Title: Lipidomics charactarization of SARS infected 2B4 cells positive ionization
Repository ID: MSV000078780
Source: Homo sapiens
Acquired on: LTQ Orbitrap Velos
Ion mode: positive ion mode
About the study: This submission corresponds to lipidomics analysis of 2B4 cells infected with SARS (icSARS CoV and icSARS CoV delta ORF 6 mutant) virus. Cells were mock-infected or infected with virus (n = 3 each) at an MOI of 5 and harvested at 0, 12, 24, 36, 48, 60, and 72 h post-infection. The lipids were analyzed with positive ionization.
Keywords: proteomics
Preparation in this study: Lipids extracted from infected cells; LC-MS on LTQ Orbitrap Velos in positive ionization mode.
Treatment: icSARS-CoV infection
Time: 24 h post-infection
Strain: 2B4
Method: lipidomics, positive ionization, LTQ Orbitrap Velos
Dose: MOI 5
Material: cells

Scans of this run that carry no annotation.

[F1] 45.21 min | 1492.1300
          mz    rel. int.
    705.6145           23
    706.5904          195
    718.5547           25
    720.6328           26
    732.5898          999
    734.6470           61
    744.6060           28
    746.5843          145
    748.6808           21
    758.6006           96
    759.8193           30
    760.6284          886
    761.6910           36
    774.7289          136
    786.6302          225
    787.6692           27
    915.7802           49
    943.6813           93
    969.7407           35
    970.6986           34
   1433.1530           91

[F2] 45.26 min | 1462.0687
          mz    rel. int.
    577.6342          374
    603.5701          197
    676.6432           91
    692.7078          296
    693.5748           94
    702.6974          191
    704.7510          141
    706.5547          115
    718.6625          999
    719.7988           81
    720.7428          119
    730.6486          160
    732.6904          252
    733.6592           89
    743.7318           75
    744.7466          640
    756.7340          146
    758.7134          416
    760.6873          287
    761.6794          135
    770.6627          434
    774.6190          142
    862.6863          101
    884.6549          115
    885.7717          345
    901.8612           85
    941.6185           72
    943.5820          144

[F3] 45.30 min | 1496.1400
          mz    rel. int.
    733.7576           39
    734.6359          627
    735.6073          910
    736.6169          447
    737.3485           21
    748.7173          115
    749.6768          202
    750.6956           73
    760.6320          602
    761.6315          999
    762.6487          689
    763.7858           36
    774.6840           79
    775.7440          158
    776.7211          122
    917.5807           24
    918.7786           56
    919.7542           47
    944.7085           63
    945.6647           44
   1437.2069          135

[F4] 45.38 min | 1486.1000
          mz    rel. int.
    692.5563          300
    693.7303          207
    705.7729          159
    706.5532          176
    716.5887          248
    718.6172          287
    720.1111          107
    732.6807           84
    737.7565          155
    740.6973           71
    742.6521          197
    744.7100          487
    749.8689           70
    750.5946          139
    760.8362           97
    768.6768          999
    769.7621          142
    770.6503          405
    780.7620           94
    782.6838          176
    794.8989          150
    795.6532          149
    796.8452           74
    804.9238           80
    901.6763           77
    953.8806          107
   1231.9440          106
   1427.3680          173

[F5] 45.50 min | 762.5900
          mz    rel. int.
    184.0301          999
    185.0135          297
    186.0457          107
    378.2772           66
    385.3118           24

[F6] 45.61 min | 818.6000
          mz    rel. int.
    184.0260          999
    508.4006           21
    550.3542           96
    552.3475           27
    633.6253          199
    677.5872          395
    758.5715           59
    759.5876          123

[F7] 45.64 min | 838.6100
          mz    rel. int.
    184.0014          927
    184.9990          174
    186.0509           53
    262.0182           24
    653.5561          999
    654.3576           36

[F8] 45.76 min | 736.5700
          mz    rel. int.
    184.0052          999
    184.9983          323
    186.0111          147
    378.2407           38
    718.5210           22

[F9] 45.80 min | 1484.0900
          mz    rel. int.
    692.6920           69
    704.5098          109
    716.4946           87
    718.6244          385
    734.6902          307
    735.6516          203
    736.6877          231
    748.6912          999
    749.7172          949
    762.7968          307
    763.7294           90
    764.6983          115
    767.0287          190
    768.6595          237
    781.6503          138
    782.5038          178
    793.0557          237
    794.6912          115
    860.6576           77
    877.5551          141
    918.9565          160
    931.8658          170
    932.6655          161
    933.8359           81
    975.7889           79
    977.8596          123
   1425.0627          130
   1466.0072           92

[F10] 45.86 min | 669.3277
          mz    rel. int.
    277.2256           72
    295.2528          843
    339.9926          271
    613.4424           84
    650.8783           40
    652.2455          999

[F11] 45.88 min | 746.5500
          mz    rel. int.
    184.0122          358
    184.9813           22
    603.5580           87
    604.5660          125
    605.5463          999
    606.1630           43
    703.5017           45

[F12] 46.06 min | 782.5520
          mz    rel. int.
    184.0164          924
    184.8127           28
    599.5299          190
    627.5724           68
    641.5740           87
    723.5029          999
    724.2593           49

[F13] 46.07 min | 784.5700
          mz    rel. int.
    184.0064          999
    184.9419           64
    600.5104           37
    601.5451           30
    723.5515           23
    724.5114          255
    725.5124          159

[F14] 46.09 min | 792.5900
          mz    rel. int.
    184.0163          257
    607.5901           37
    650.6311          106
    651.5446          999
    652.2230           49
    733.5500           20
    748.5205           89
    749.5287           54

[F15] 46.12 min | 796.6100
          mz    rel. int.
    184.0281          791
    184.9641           68
    653.5950           78
    654.6334          124
    655.6033          999
    737.5475           98

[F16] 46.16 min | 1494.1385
          mz    rel. int.
    732.5693           48
    733.6597          137
    734.6265          859
    735.6998           23
    748.7089          125
    760.6168          999
    761.6427          157
    762.7057           52
    774.6664          156
    775.6698           29
    917.8829           55
    943.7676          100
    944.6917           87
   1435.1880           56

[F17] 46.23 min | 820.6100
          mz    rel. int.
    184.0216          999
    184.9973          103
    550.3865           31
    551.3564           65
    552.4141           21
    554.3940           43
    679.6057          369

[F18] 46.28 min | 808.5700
          mz    rel. int.
    184.0132          999
    184.8758           35
    625.5787          136
    653.5886           78
    667.5709           27
    749.5547          734

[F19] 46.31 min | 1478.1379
          mz    rel. int.
    692.6816           27
    717.6418           30
    718.5798          999
    719.5608           23
    732.6486          163
    733.7454           44
    734.6486          168
    744.6930          222
    745.6562           21
    746.6063           42
    748.8056           33
    758.7305           30
    760.0638           57
    760.7099          903
    761.6785           33
    774.7273          182
    786.7552           42
    901.6417           92
    943.6216           63
   1419.1122          109

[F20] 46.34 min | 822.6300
          mz    rel. int.
    184.0357          999
    184.9412           95
    637.6286           25
    639.5853           47
    681.6315          148
    763.5707          129

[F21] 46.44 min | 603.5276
          mz    rel. int.
    135.0281           75
    137.0502           32
    149.0634           68
    151.0828           51
    153.0665           30
    161.0905           32
    163.0708           82
    165.1372           42
    175.1310           30
    177.1033           47
    189.0872           22
    191.1248           30
    245.1670           60
    247.1853          178
    249.1925           41
    263.1884          227
    265.2081          999
    266.2931           24
    267.2381          129
    301.3226           22
    319.2491          264
    321.2649          201
    323.2791           25
    339.2692           68
    341.3044           89
    529.5128          232
    547.5023           90
    585.5281           39

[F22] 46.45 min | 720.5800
          mz    rel. int.
    184.0288          999
    185.0128          171
    186.0082           54
    280.2626           43
    479.4363           22
    480.3556           23
    577.5463           28
    578.5632           40
    579.5682          309
    720.5782           42

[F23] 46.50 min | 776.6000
          mz    rel. int.
    184.0117          999
    184.9930          255
    185.9841           79
    387.2448           60
    390.2262          163
    392.2619           51
    758.5425           43

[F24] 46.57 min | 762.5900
          mz    rel. int.
    184.0171          999
    185.0247          280
    186.0338          110
    378.2654           45
    577.5515           24

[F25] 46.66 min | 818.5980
          mz    rel. int.
    184.0155          999
    508.3931           31
    550.3352          165
    633.6286          104
    677.5958           84
    759.5629          146

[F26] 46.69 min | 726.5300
          mz    rel. int.
    362.3172           32
    363.3099          346
    364.2609          999
    365.2479          130
    366.2701           68
    388.2717           26
    390.2880           72
    392.3080           48
    585.5607           89
    708.5846          199

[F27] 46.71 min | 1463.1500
          mz    rel. int.
    718.5957          879
    719.6121          845
    732.6371          126
    733.6152          128
    744.6136          927
    745.6182          999
    758.7079          119
    759.6367          139
    760.7429           25
    901.7697           58
    902.7852           74
    927.7618           65
    928.6705           87
    943.7434           39
   1404.1632          124

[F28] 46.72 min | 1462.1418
          mz    rel. int.
    718.6282          945
    719.3213           29
    732.6438          132
    744.6554          999
    758.6614          145
    901.6884           64
    927.7260           92
   1403.1743           69

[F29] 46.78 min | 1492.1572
          mz    rel. int.
    718.5964          891
    719.6113           31
    732.6101          282
    744.5959          382
    745.6945          108
    746.6096          254
    747.7153          178
    748.6069          329
    758.6940           51
    759.6781           29
    760.6136          216
    761.7793           29
    762.7272           43
    774.6190          999
    788.6362          144
    901.6823           51
    931.7795           29
    957.7683           89
   1433.1620          109

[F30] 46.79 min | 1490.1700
          mz    rel. int.
    718.5918           57
    719.7009           70
    720.6618           38
    744.6207          880
    745.6414          971
    746.6543          999
    758.6231          143
    759.6476          140
    760.6488          152
    770.6826           53
    771.6234           87
    772.7249           82
    927.7937           61
    928.7494           80
    929.8251           69
   1431.2638          101

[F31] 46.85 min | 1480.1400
          mz    rel. int.
    706.6694           84
    718.6002          516
    719.5957          884
    720.5914          616
    732.6626          115
    733.6150          150
    734.6143          293
    735.6438          202
    736.6790          142
    744.6279          111
    745.6636          185
    746.6628          248
    748.6586           82
    749.7218           27
    759.6137           38
    760.5884          619
    761.6403          999
    762.6143          602
    774.6438          153
    775.7330          160
    776.6116           83
    902.7850           54
    903.7253           30
    927.7072           23
    943.8229           59
    944.9277           66
    945.7782           54
   1421.1543          131

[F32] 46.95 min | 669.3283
          mz    rel. int.
    277.2453           81
    295.2513          922
    339.9724          309
    557.4456           24
    613.4648          271
    650.1328           25
    652.2308          999
    652.8582           36

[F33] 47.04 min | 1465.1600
          mz    rel. int.
    718.5792          557
    719.5891          659
    720.5756          292
    721.5890          159
    732.5778           96
    733.5698          113
    734.6875           37
    735.6231           30
    744.5807          117
    745.6161          290
    746.6072          999
    747.6040          976
    759.6581           39
    760.6223          124
    761.6035          138
    901.6995           41
    902.6287           61
    903.7629           22
    929.7006           45
    930.6815           55
    943.6642           27
   1406.1110          123

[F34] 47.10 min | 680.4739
          mz    rel. int.
    184.1509           31
    331.3283           52
    424.1734           21
    535.6168           77
    552.3549           34
    557.5842          113
    567.4300           34
    568.5084           47
    594.2554           24
    606.4122           22
    608.3848           24
    622.3799           25
    623.5182           98
    624.4399          999
    662.5305          114
    663.5237          102

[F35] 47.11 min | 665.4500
          mz    rel. int.
    552.4159           60
    553.4098          129
    608.5543          239
    609.4419          999
    610.1813           51

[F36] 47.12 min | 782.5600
          mz    rel. int.
    184.0120          157
    599.5339           42
    627.5654          999
    628.3436           39
    641.5767           73
    723.5155          238

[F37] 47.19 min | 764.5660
          mz    rel. int.
    184.0263          212
    185.0135           70
    186.0098           65
    280.2679           25
    361.3207           22
    378.2738          999
    379.1918           35
    387.2999          473
    392.2751           44
    404.2892          110
    406.2899           80
    579.5579           22
    623.5278          199
    746.5773          182

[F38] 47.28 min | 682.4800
          mz    rel. int.
    264.2484          554
    266.1526          120
    279.1789           32
    333.2624           35
    345.2897          115
    399.6820           42
    490.5357           32
    494.3004           36
    502.4720          999
    503.4623           39
    504.5734          132
    520.5601          221
    535.4772           93
    536.5988          438
    549.7462           52
    553.6723           32
    558.5861          305
    584.4715           52
    595.0957           31
    625.4321           47
    626.5274          116
    630.1208           39
    664.5504          186
    665.5674          298
    670.5107           36
    673.5314          172
    674.3152           60
    682.4725          377

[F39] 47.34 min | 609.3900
          mz    rel. int.
    355.0691          348
    371.0826           23
    496.3170           40
    497.2976           87
    552.4308          246
    553.3457          999
    553.9929           39

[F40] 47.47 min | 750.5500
          mz    rel. int.
    184.0251          377
    185.0235          152
    186.0558          109
    187.1106           23
    359.2570          139
    361.2851          165
    364.2570          999
    365.3315           53
    387.2871          467
    390.2802          769
    392.3016          623
    609.5701          119
    732.5731          388

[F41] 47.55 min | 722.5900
          mz    rel. int.
    184.0271          999
    185.0231          328
    186.0296          116
    364.2756           69
    607.4416           24
    663.4833          473

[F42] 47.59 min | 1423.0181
          mz    rel. int.
    662.6051           84
    678.7400          137
    690.5930           81
    703.5610          654
    705.5013          660
    706.6337           46
    708.2847           64
    718.6797          375
    719.7551          115
    720.7081          479
    732.5199          171
    745.5322          147
    759.9966           56
    760.6650           68
    823.7174          113
    827.8119           98
    861.2009           82
    886.4111          129
    889.1910           90
    901.7279          999
    903.7572          939
    904.6339           78

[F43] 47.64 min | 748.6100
          mz    rel. int.
    184.0264          999
    185.0211          270
    186.0298          103
    364.2558           54
    385.2542           22

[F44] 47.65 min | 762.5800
          mz    rel. int.
    184.0485          999
    185.0251          286
    186.0237          102
    378.3429           27

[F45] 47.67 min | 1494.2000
          mz    rel. int.
    720.6416          117
    721.5908           46
    722.6854           25
    734.6716           84
    746.6389          601
    747.6344          999
    748.6304          610
    749.5884           30
    760.6101          184
    761.6412          160
    762.6332          104
    772.7219           27
    773.8096           62
    774.6406          106
    929.8485           25
    930.7365           72
    931.7294           60
   1435.2167           76

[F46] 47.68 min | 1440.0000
          mz    rel. int.
    718.7263           36
    719.7174           87
    720.6414          999
    721.6379          161
    722.6613          107
    734.6453          150
    735.6726           24
    903.7609           89
   1381.1260           62

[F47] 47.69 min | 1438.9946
          mz    rel. int.
    691.7185           22
    692.6472           32
    693.6168           30
    707.6344           22
    718.5736          579
    719.6779          440
    720.6276          883
    721.6299          999
    732.6248           67
    733.5989          121
    734.6801          105
    735.6815          133
    746.7033           72
    747.7258           60
    806.8112           24
    845.7285           22
    901.6283           68
    902.7667           47
    904.7043           39
   1379.1602           21
   1380.2407           40

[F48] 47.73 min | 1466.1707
          mz    rel. int.
    718.6362           24
    719.7845           67
    720.6184          853
    721.6078          879
    722.2913           47
    734.6570          126
    735.6592          113
    746.6407          970
    747.6592          999
    748.6647           99
    749.6870           52
    760.6729          130
    761.7017          147
    871.7323           25
    903.5544           62
    904.7423           69
    929.7344           60
    930.7324           98
   1408.2307          123

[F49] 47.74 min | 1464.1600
          mz    rel. int.
    718.5940          613
    719.5592           29
    720.5952          397
    732.6818          125
    734.7267           59
    744.6196          235
    745.6803           33
    746.6293          999
    747.5576           29
    758.7097           46
    760.7462          109
    901.7217           67
    927.7576           36
    929.7603           52
   1405.2391           66

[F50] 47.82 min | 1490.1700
          mz    rel. int.
    718.6263          100
    720.6654           78
    744.6409          645
    745.6251           27
    746.6864          999
    758.7472          109
    760.6764          107
    770.6849           75
    772.7756          155
    786.8197           31
    927.7368           79
    929.7793           50
   1431.2128           75

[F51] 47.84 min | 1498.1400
          mz    rel. int.
    703.7430          137
    720.5596          121
    722.7795          308
    732.6079          306
    735.6504          252
    736.7250          760
    747.5560          658
    748.6907          181
    749.8579          999
    750.8134          677
    751.7562          508
    754.5341          138
    760.5402          235
    761.7456          186
    764.8346          200
    775.6310          228
    776.7084          675
    780.6676          163
    782.7417          137
    789.6129          122
    792.5791          412
    794.7531          460
    795.6667          123
    796.7833          248
    946.7709          156
   1351.7986          176
   1352.9932          252
   1439.2275          325
